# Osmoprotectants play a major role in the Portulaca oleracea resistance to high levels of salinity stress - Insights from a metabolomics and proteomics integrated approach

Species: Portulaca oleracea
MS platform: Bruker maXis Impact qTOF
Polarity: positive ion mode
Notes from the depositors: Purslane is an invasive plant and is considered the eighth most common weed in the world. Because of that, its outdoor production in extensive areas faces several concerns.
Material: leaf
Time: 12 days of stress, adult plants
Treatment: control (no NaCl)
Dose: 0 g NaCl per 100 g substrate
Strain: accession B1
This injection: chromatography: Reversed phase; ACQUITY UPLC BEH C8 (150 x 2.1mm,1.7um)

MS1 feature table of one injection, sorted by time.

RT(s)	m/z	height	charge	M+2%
1028	344.229	8.2e2	-	-
1028	894.655	7.6e2	-	-
1029	877.799	9.2e2	-	-
1029	881.753	1.1e3	-	-
1030	836.277	9.4e2	-	-
1031	587.361	9.6e2	-	-
1032	954.687	9.1e2	-	-
1032	907.768	1.4e3	-	-
1032	898.728	1.0e3	-	-
1033	470.335	1.0e3	-	-
1033	816.930	8.8e2	-	-
1033	781.062	8.1e2	-	-
1033	838.782	8.1e2	-	-
1034	903.817	1.6e3	-	-
1034	874.969	8.6e2	-	-
1034	491.841	9.7e2	-	-
1034	809.582	9.7e2	-	-
1034	838.601	9.4e2	2	-
1034	956.821	7.9e2	-	-
1035	299.260	8.6e2	-	-
1035	855.958	7.6e2	-	-
1035	297.243	9.0e2	-	-
1036	739.541	8.4e2	-	-
1036	863.792	1.2e3	-	-
1036	479.239	7.8e2	-	-
1036	836.610	7.7e2	-	-
1037	908.866	9.7e2	-	-
1037	816.597	7.8e2	3	-
1038	368.427	1.1e3	-	-
1038	897.148	9.2e2	-	-
1038	780.560	8.8e2	-	-
1038	482.407	8.6e2	-	-
1038	777.901	8.0e2	3	-
1038	929.839	1.2e3	1	-
1038	855.624	8.8e2	-	-
1038	723.019	8.3e2	-	-
1038	835.942	8.0e2	-	-
1038	823.760	7.8e2	-	-
1039	956.818	1.0e3	-	-
1039	719.859	8.9e2	-	-
